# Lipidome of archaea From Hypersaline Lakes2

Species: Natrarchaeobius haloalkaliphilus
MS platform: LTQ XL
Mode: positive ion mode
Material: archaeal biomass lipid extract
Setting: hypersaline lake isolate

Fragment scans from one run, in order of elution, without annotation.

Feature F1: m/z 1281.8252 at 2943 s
1031.5187	100
1237.9805	87
309.2173	85
353.3459	83
617.4089	70
441.3932	68
661.6957	60
1193.8544	52
706.3378	43
1238.7235	43
899.7036	40
529.4045	40
1002.3472	40
1032.7316	37
881.6731	35
955.3237	34
339.2771	33
969.7153	33
779.1110	30
1061.5536	27
823.8264	26
793.6113	25
531.3573	25
750.7468	25
267.3221	24
469.2448	24
779.7870	23
485.2659	23

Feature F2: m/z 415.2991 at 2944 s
133.0869	100
177.1364	63
327.2351	41
371.3145	35
221.1022	34
309.2423	27
265.1485	21
397.2788	21
283.2582	6
353.2926	6
328.3241	5
239.3011	5
222.2414	4
372.2849	4

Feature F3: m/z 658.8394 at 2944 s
649.9835	100
650.7112	63
525.1121	54
273.7808	12
606.9116	11
526.1011	10
377.0378	10
251.7943	9
398.7432	8
177.1776	7
383.2746	7
229.8241	7
606.0027	7
355.0036	7
221.1783	7
642.1970	7
641.2292	6
516.6938	6
628.7661	6
420.9558	6
627.9384	5
265.2034	4
309.3007	4
597.0690	4
471.8711	4
207.7825	4

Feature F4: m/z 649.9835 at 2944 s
525.0547	100
273.8929	18
606.1989	16
526.1376	13
516.3614	13
354.7792	13
628.1560	12
221.2396	12
377.1370	12
295.8276	10
399.0222	10
339.2820	8
332.7741	7
317.7581	7
442.7468	6
608.5800	6
420.2894	5
421.0642	5
177.2164	5
265.2767	5
309.2932	5
550.5871	5
635.4742	4
471.9202	4

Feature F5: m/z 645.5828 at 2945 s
637.0064	100
525.0976	49
637.6649	42
364.0011	17
593.1757	12
628.6332	11
386.0439	11
221.2000	11
251.7445	9
341.8526	9
295.6830	8
177.1418	8
357.2939	8
408.0097	7
265.2411	7
615.0455	7
615.6859	7
313.2806	7
627.2164	6
526.1420	6
319.9600	5
516.2025	4
309.2636	4

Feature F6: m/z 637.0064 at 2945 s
525.0602	100
341.8029	35
364.0454	33
516.5091	29
593.3027	23
221.2210	19
385.8633	19
243.2706	18
397.2846	17
273.7527	16
357.3903	15
251.8730	14
228.8289	13
615.6974	12
615.0572	11
353.3136	11
296.1329	10
319.7204	10
407.9985	9
517.9457	9
317.7130	7
199.1657	6
608.3922	6
459.0347	6
533.7413	6
606.8210	6
309.2648	5
591.1273	5

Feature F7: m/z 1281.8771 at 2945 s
617.3479	100
573.3271	74
1031.6472	72
749.5095	61
1194.0225	60
1237.7351	52
999.6595	50
1150.7850	50
1017.7851	49
529.2259	47
441.4073	44
487.5258	44
973.7322	43
380.8723	41
691.2785	38
865.5740	38
601.7224	36
753.7028	36
399.4764	35
353.3603	34
265.2275	34
661.3843	33
881.8638	33
503.5489	33
969.7825	32
397.4289	31
427.2427	29
355.3350	29

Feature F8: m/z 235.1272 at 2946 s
217.2134	100
207.1470	12
199.2170	10
103.1393	9
146.9880	8
131.1160	8

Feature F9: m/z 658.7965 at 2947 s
650.0270	100
650.7552	42
525.5762	23
524.8489	21
606.1196	11
273.8390	10
628.2906	9
355.0192	8
398.9731	8
376.9440	7
641.3231	7
251.7460	6
383.3339	6
295.8562	5
221.2391	5
420.8250	5
265.2596	5
177.0913	4
629.1798	4

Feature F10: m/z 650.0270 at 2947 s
525.0627	100
627.9298	14
273.8099	13
516.4461	13
376.8407	12
606.1846	11
398.4828	10
265.2723	10
628.7166	9
354.9053	9
383.3578	9
526.0332	7
133.0825	6
339.2811	6
506.6024	6
548.6027	6
420.8098	5
295.6837	4

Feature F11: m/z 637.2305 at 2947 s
524.9621	100
341.8624	35
221.2634	32
593.0707	31
363.8215	27
273.7881	27
516.2284	24
319.7952	24
313.3250	22
357.2359	20
407.7070	19
243.2908	18
614.9969	17
265.2436	16
199.1436	12
386.0865	12
615.6502	11
570.8802	10
309.1702	9
353.3147	9
608.5526	7
339.7616	7
621.2438	7
311.7095	7
449.9741	7
326.3663	6
480.4903	6
533.4358	5

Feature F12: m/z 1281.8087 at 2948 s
1237.9961	100
485.3546	95
705.5990	91
529.2982	79
1031.6653	79
661.5408	73
353.3710	71
1043.6145	64
573.4347	63
383.3899	63
441.4648	58
443.4590	55
339.2941	55
1032.6394	54
1149.8643	54
1017.8508	52
837.8288	50
1013.3796	47
635.4634	45
530.2551	42
1193.4675	38
619.6043	36
617.5317	36
973.8372	36
687.8281	36
777.7440	36
487.5433	35
531.6113	35

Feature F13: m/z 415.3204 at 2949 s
133.0662	100
177.1963	68
327.2706	43
221.1006	38
371.3259	35
309.2465	28
89.1176	27
397.2803	24
265.1712	20
283.3073	7
353.2578	6
372.4284	6
328.3581	6
223.1670	5
134.0976	5
239.2318	5
398.3881	4
175.1321	4

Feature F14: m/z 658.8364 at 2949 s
649.9813	100
650.6982	58
525.0881	58
606.1339	16
273.9042	12
251.8349	10
376.9006	9
526.0597	9
383.2764	9
628.7310	7
221.2299	7
398.9197	7
516.4973	7
177.1456	7
354.7981	6
265.1954	6
649.0344	5
641.6671	5
420.9331	5
627.9877	5
640.9064	4

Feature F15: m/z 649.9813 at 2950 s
525.0652	100
355.1237	20
628.2686	19
398.7256	13
229.8135	13
207.7668	12
177.1846	11
265.1660	10
376.7911	10
221.0432	9
229.0697	9
480.8807	9
353.3406	9
243.2873	8
606.6714	8
516.6666	7
486.8122	7
383.4201	6
199.2466	6
133.1399	6
608.3536	5
361.6871	5
317.8036	5
526.0590	4
550.6666	4

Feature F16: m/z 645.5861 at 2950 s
637.1767	100
525.0837	35
341.9974	10
593.2556	9
615.2441	9
251.8295	8
385.8905	8
638.1415	8
295.8506	7
526.1160	6
363.7039	6
357.3622	5
628.7643	5
408.0136	5
265.1603	5
516.4182	5
221.1763	5
627.7477	5
177.1237	5
313.2017	4

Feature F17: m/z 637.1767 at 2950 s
525.0932	100
615.2175	38
221.1831	31
342.0466	23
593.0193	23
357.2790	21
363.7493	21
320.0519	19
295.7887	17
353.2061	13
309.2993	13
313.3418	12
516.5165	12
385.8010	11
243.2536	9
133.1399	9
265.2298	9
317.7876	8
207.8488	7
525.9584	7
583.9846	6
533.4177	6
408.0567	6
608.4206	6
239.2769	6
517.9246	5
223.2417	5
503.6808	5

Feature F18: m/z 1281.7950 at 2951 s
617.4498	100
1237.8982	92
1000.6701	69
705.5008	68
383.2952	68
337.2970	65
1031.7363	63
399.2693	50
733.4295	50
397.4160	45
837.7919	40
307.3175	38
955.7046	35
793.5886	33
309.2101	32
1043.7504	32
485.4180	30
911.4830	29
1193.7690	28
1175.6777	27
794.7745	26
987.6784	26
1149.4308	25
943.6746	25
1195.1340	25
944.6849	24
1061.6340	24
646.1415	23

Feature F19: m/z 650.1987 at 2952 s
525.0125	100
221.2738	18
606.5137	15
251.7746	14
628.0513	14
354.9860	13
207.9090	12
177.1180	10
273.8132	9
516.3494	8
383.3892	8
309.3300	7
471.9689	7
333.0111	6
506.6628	6
376.8701	6
608.5496	6
564.3497	5
481.2132	5
517.4662	5
420.9158	4
605.8351	4
530.5734	4

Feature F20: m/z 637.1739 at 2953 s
524.9321	100
363.6920	28
341.7737	23
273.9264	23
593.0316	20
516.4189	18
221.2170	16
357.3162	12
229.8004	11
177.2291	10
313.3645	9
319.7867	9
615.0368	9
265.0578	8
407.8853	7
615.7032	7
525.9810	6
273.1961	6
480.6503	6
405.6988	6
385.7319	6
383.7911	6
326.3661	6
608.4577	5
451.9268	5
397.3127	5
243.2055	4

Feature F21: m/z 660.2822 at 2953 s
650.2817	100
651.2881	15
525.1855	13

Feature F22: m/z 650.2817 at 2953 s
525.0862	100
606.1921	32
229.7773	22
376.8507	17
628.1397	17
525.9482	15
273.7925	14
383.4106	13
516.2897	12
265.1983	11
221.0474	11
339.1783	11
295.7465	11
398.7620	10
199.2080	9
177.1748	9
354.8299	8
635.4881	7
309.1889	7
608.3101	6
421.0157	6
607.0331	6
584.0237	6
629.0508	5
517.1311	5
283.3466	5
318.0692	5
547.2682	5

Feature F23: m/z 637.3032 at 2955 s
524.8116	100
342.1021	51
525.5331	46
593.1661	37
363.8867	35
357.2787	27
615.0210	26
221.2273	25
251.7805	24
229.7511	21
386.0049	20
177.0776	19
319.7285	14
407.9588	12
516.4123	12
265.2086	12
309.2780	11
353.2784	9
571.0706	9
326.3455	9
503.2739	7
561.3582	7
243.2622	7
419.3946	6
526.8078	6
449.8793	6
561.9611	6
463.2640	6

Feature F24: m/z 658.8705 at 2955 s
650.2657	100
525.0927	36
649.5769	14
651.2254	9
273.7203	8
606.1917	7
526.0954	7
628.2717	7
229.8335	6
221.2099	5
339.3019	5
317.8455	5
177.2056	5
420.9958	5
376.7049	4
398.7181	4
641.2034	4
516.0760	4

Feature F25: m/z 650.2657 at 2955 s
525.1513	100
273.7061	27
221.2660	24
628.0701	23
376.9209	22
516.6517	21
229.7644	18
605.9971	17
265.1871	16
207.7770	13
383.0653	12
339.3063	11
628.7720	11
606.6037	11
354.9833	9
464.6893	9
398.8932	8
481.0422	8
383.7629	7
309.3804	7
449.9726	6
333.0514	5
608.4947	5
635.5546	5
552.8942	4

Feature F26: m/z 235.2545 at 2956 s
217.1284	100
199.2167	17
194.0348	13

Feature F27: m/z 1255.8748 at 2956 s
1031.6147	100
793.5584	67
837.6313	59
709.5681	55
573.4149	53
753.7701	53
1211.7893	51
441.2536	45
485.5024	44
749.6712	38
885.4036	38
357.1923	36
353.3802	33
1079.8392	32
575.6954	30
841.5518	29
265.1414	28
797.8149	25
1167.9398	25
399.1316	21
529.2493	21
903.4774	20
547.4793	20
488.3788	20
1105.7312	19
399.8271	19
679.4365	16
351.0775	16

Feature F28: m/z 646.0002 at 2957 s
637.0079	100
637.6816	53
525.1290	36
593.1748	11
363.9686	10
386.0516	10
615.2288	8
273.8485	6
341.8315	6
221.2527	6
357.2432	6
295.8689	5
313.3760	4
628.2700	4
265.1803	4

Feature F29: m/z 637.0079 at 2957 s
525.0826	100
593.1645	30
341.8510	23
615.1874	22
363.7452	21
273.8769	18
385.7589	17
221.2649	16
516.5609	14
265.2478	12
319.8321	11
133.1570	11
295.7166	11
408.1307	10
177.1702	10
243.2392	9
357.2230	9
313.3732	9
309.1818	8
207.9461	7
282.2194	6
283.1815	6
364.4452	6
272.7243	6
617.3774	5
353.2723	5
199.1991	5
480.6512	5

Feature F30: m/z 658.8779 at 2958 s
649.9744	100
525.1028	41
650.6025	34
651.2053	12
273.8122	10
251.8301	9
399.0524	9
229.8025	8
376.9302	8
526.0803	7
606.6661	7
641.5460	7
648.9325	6
177.1348	6
605.9216	5
265.1347	5
355.0192	5
627.9222	5
420.7615	5
628.7036	5

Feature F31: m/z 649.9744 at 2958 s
524.8800	100
221.2256	30
525.5778	26
606.1205	24
628.1880	22
251.7372	21
317.6659	16
376.7799	15
398.6751	15
229.8350	15
516.3483	15
265.2068	10
502.9214	9
354.7967	9
133.0685	8
177.1795	6
607.0758	6
635.5176	6
481.0279	6
274.3037	5
332.8124	5
506.5106	5
243.1740	5
472.6709	5
250.8366	4
420.8228	4

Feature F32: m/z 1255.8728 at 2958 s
1211.7236	100
1031.4910	61
357.3812	45
881.8067	42
1167.8586	37
1079.9941	37
529.4141	33
838.3956	30
397.4012	30
1032.6278	28
619.7139	27
485.3329	26
313.2668	25
837.6292	25
441.3278	21
705.4594	21
533.0777	21
353.3261	20
973.7802	19
925.5275	18
309.1922	18
1123.6184	18
709.4211	17
859.5384	17
899.5181	17
843.5208	17
265.3097	17
992.8671	16

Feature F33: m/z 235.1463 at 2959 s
217.1787	100
199.1494	37
146.8967	14
133.0292	10

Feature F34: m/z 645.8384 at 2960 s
636.9979	100
637.6718	47
524.9114	25
525.5911	17
364.0239	13
593.3180	12
386.0118	9
615.3354	9
273.7157	9
341.7838	8
357.1881	7
221.1294	6
628.2842	6
295.8235	5
229.8648	5
429.9140	5
408.0916	5

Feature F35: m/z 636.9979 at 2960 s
525.0276	100
221.1425	27
341.7227	25
363.7338	25
273.7298	24
593.0911	21
385.9519	20
177.1942	19
615.0129	18
357.2950	17
265.3311	16
243.2148	16
133.1551	16
295.7401	16
319.6761	15
313.2792	15
207.8150	11
571.0827	9
327.3292	9
309.2170	8
503.0246	8
451.9695	7
496.1714	7
419.4716	7
408.3011	6
577.2181	6
516.2618	5
474.2690	5

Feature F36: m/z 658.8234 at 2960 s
649.9927	100
525.1218	50
650.5947	38
649.1425	13
651.2165	13
251.8167	9
398.7917	8
628.2800	7
526.0777	7
376.7706	7
605.9424	7
221.2383	7
177.1151	7
354.9044	6
229.7925	6
339.3832	6
606.7324	6
383.3854	6
442.8573	5
641.6678	5
265.2248	5
597.0998	4
243.2504	4
516.6711	4

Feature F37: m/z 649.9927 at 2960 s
525.1061	100
628.3104	25
376.8888	16
221.2100	16
383.4507	14
606.0527	13
516.0129	12
309.3635	11
353.3513	11
265.1767	10
420.7622	10
502.7406	10
398.8965	9
199.1919	8
177.2233	8
354.7310	7
243.3016	7
251.8180	7
250.9599	6
481.0043	6
552.0659	6
635.5214	5
550.5911	5
133.1711	5
517.0972	5
397.1865	5
603.3790	4
608.5859	4

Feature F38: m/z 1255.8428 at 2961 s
529.4052	100
1031.5680	90
837.3264	82
1211.9443	77
309.2761	63
709.6511	59
485.4292	53
705.6502	44
793.6705	44
1167.5188	44
397.3700	41
885.8185	40
353.1572	36
617.3544	35
573.2918	34
815.6181	34
943.5583	33
439.2477	32
1036.1869	31
947.9345	30
661.5244	29
1079.4884	29
1213.0991	24
646.4832	24
441.4176	23
639.5772	23
313.3108	22
421.3758	22

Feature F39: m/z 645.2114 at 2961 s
637.1679	100
525.1438	66
364.0314	16
342.0315	14
251.8064	13
273.7849	11
592.9942	10
229.7944	9
357.3038	9
385.7971	9
526.0419	8
615.6871	8
615.0226	7
221.2613	7
628.6587	7
313.2542	7
638.1731	6
265.1674	6
177.1286	6
407.9916	6
593.7509	5
516.5570	5
627.8461	5
386.4135	4
309.2652	4
430.0858	4

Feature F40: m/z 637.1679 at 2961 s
524.9435	100
593.1098	35
229.8410	29
385.8600	24
525.6392	24
341.8337	21
319.7964	21
363.7508	19
615.4178	18
313.2368	16
251.7578	15
265.2621	15
407.8752	14
561.9149	11
243.2539	11
133.1024	11
436.4369	11
401.2343	10
516.5623	10
571.0342	9
429.6801	9
283.1793	9
503.4700	8
161.1413	7
397.3163	7
609.3597	6
621.4339	6
238.1909	6

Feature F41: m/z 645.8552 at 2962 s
636.9564	100
637.6972	55
525.5936	23
524.8771	23
593.1651	13
385.9561	12
342.0083	11
363.9382	10
628.2387	8
273.7868	7
295.8945	7
229.8474	7
615.6856	7
357.1889	6
221.2146	6
177.1457	6
313.3373	6
317.7255	5
265.1232	4
615.0333	4
319.9318	4

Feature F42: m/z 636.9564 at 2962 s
524.8492	100
525.6036	31
341.8879	30
516.5635	27
229.8267	23
273.8379	23
363.9264	21
385.9084	21
251.8830	20
265.2823	19
593.0323	17
207.8783	15
319.6678	14
614.9582	14
199.2545	12
480.5585	11
357.3318	11
177.1790	10
571.1421	9
533.3083	8
430.1139	8
449.9279	7
577.3876	7
295.7007	7
309.2499	7
397.3400	6
485.2675	6
503.1180	6

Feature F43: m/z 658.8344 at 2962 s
649.9920	100
525.1332	44
650.6877	39
628.3223	10
606.2070	9
398.8392	9
376.9381	8
273.7321	7
221.2063	7
526.0441	6
317.7058	6
339.3807	6
177.1873	6
354.7322	5
383.3326	5
421.0513	5
516.4836	4
265.2289	4
641.2446	4

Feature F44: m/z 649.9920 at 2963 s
525.0879	100
229.7604	22
383.3789	18
273.7244	17
516.5082	16
251.8258	15
605.8695	15
376.7838	15
177.2151	14
398.7020	13
354.7186	13
221.1345	8
627.7409	8
243.1274	7
339.4054	7
628.7522	6
526.1415	6
282.2498	6
420.8242	6
133.1518	5
251.1203	5
265.1835	5
397.2139	5
326.2811	4
179.2333	4
333.1516	4
493.8856	4

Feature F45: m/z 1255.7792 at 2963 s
617.1874	100
661.4270	94
837.6794	82
1167.8210	71
309.2532	70
397.2617	66
881.5425	60
529.3777	60
749.4647	52
1212.5132	47
485.4621	44
705.2437	42
1168.7803	38
973.6181	34
573.5649	34
441.3029	33
947.6555	32
531.1118	28
665.0424	28
841.4982	28
618.4870	28
357.3317	27
621.3541	26
727.6526	26
753.6249	25
513.0450	21
1079.6952	21
533.4471	20

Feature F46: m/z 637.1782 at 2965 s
524.9588	100
615.2374	43
593.1303	34
341.8120	33
363.8306	29
357.2746	21
319.7425	20
273.7171	20
408.0698	19
177.1807	16
516.4949	15
385.9157	15
221.1705	14
309.2403	13
313.3889	12
317.9023	10
133.1280	10
265.3297	10
353.3317	9
429.8824	9
480.7904	9
621.3371	9
608.4785	8
339.7568	7
295.6806	7
502.8326	7
526.0184	6
274.3265	5

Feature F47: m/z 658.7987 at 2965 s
650.3034	100
525.1044	37
649.2054	13
606.1885	8
628.2729	7
376.9846	6
339.3970	6
641.2056	6
221.2315	5
398.9766	5
420.9891	5
177.1147	4
317.8262	4
295.7405	4
526.2150	4

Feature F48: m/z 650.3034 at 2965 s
524.8664	100
525.5108	33
251.7197	29
627.9692	29
221.2359	26
273.9146	25
606.1830	20
376.9580	16
516.2333	13
635.1852	13
354.9215	12
383.3545	10
265.2067	10
503.1772	9
597.2241	9
398.8389	9
177.1933	8
493.9817	7
485.4548	7
584.2286	6
427.9694	6
239.2280	6
309.0769	6
517.0251	6
353.2274	6
564.4644	6
574.4442	4
603.1414	4

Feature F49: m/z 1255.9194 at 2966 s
1211.9141	100
793.5421	62
441.5115	51
1031.6238	50
573.6389	49
617.4457	45
1167.9779	44
621.4240	37
353.3727	37
313.3849	37
1213.0035	35
661.3450	35
357.2847	35
885.6165	34
709.2750	29
490.7313	29
705.4657	23
397.3122	23
665.4246	22
901.7408	21
1166.3164	21
485.4759	21
860.8715	19
529.3326	18
791.4791	18
1032.7742	18
575.2946	17
601.4765	16

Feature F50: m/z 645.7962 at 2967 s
637.1777	100
524.8632	24
525.7202	12
364.0432	8
342.0268	8
251.8361	8
638.1622	7
407.9306	6
221.2317	6
177.1391	5
385.7444	5
357.3193	5
614.9468	5
592.9730	5
593.6627	4
615.7903	4

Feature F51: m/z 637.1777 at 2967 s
524.9359	100
341.9573	45
614.9777	36
363.9061	32
273.7868	29
319.9645	26
516.5543	25
251.7834	25
386.0701	22
221.2591	22
357.2447	20
317.7185	13
503.1058	12
265.2375	11
177.1988	11
480.8730	11
593.0699	10
407.6905	10
353.2405	10
309.2269	9
397.1436	9
282.2569	8
608.4602	8
199.2493	8
429.7664	8
561.8873	8
577.2961	6
493.9424	5
